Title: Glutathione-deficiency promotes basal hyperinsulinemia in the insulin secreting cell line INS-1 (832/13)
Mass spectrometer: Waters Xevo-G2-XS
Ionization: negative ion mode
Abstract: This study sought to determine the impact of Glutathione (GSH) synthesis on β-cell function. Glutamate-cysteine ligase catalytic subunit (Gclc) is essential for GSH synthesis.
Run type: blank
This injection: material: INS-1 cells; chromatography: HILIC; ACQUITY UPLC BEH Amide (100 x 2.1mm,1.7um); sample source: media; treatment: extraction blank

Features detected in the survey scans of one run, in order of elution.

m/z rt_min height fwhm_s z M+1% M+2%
300.066 2.71 5.0e3 27 - - -
514.303 2.71 3.7e3 7 1 34 36
342.076 2.72 5.5e3 28 - - -
464.313 2.72 4.3e3 7 1 38 -
267.067 2.72 1.2e4 5 - - -
134.891 2.72 5.7e3 9 - - -
557.320 2.73 8.7e3 3 - - -
277.933 2.74 3.4e3 5 - - -
466.140 2.75 3.1e3 11 - - -
431.145 2.75 4.4e3 10 1 41 -
440.872 2.76 2.9e3 11 - - -
92.926 2.76 1.2e4 48 - - -
94.924 2.76 1.0e4 47 - - -
400.101 2.76 7.9e3 30 - - -
584.346 2.77 3.4e3 4 1 53 55
530.303 2.78 3.5e4 2 1 25 30
606.326 2.78 2.9e4 5 1 30 34
385.128 2.78 1.9e4 4 1 26 -
399.100 2.78 7.1e3 3 - - -
481.309 2.78 6.0e3 4 1 18 -
277.936 2.78 3.6e3 2 - - -
401.100 2.78 3.2e3 16 - - -
602.301 2.78 1.5e4 3 1 32 -
552.309 2.78 1.4e4 3 1 32 -
267.067 2.78 1.3e4 4 - - -
278.934 2.78 5.0e3 2 - - -
663.568 2.78 3.4e3 9 1 54 -
307.112 2.79 2.0e4 3 1 20 -
282.956 2.79 3.3e3 3 - - -
206.081 2.79 2.3e4 8 1 13 -
484.878 2.79 4.1e3 30 1 37 -
470.143 2.79 3.2e3 17 - - -
555.324 2.80 1.0e4 2 - - -
278.937 2.80 5.2e3 3 - - -
332.916 2.80 4.9e3 30 - - -
833.460 2.80 3.5e3 7 1 47 -
260.069 2.80 2.9e3 4 - - -
311.168 2.80 1.3e4 31 - - -
232.925 2.80 5.8e3 7 - - -
835.479 2.80 3.6e3 13 - - -
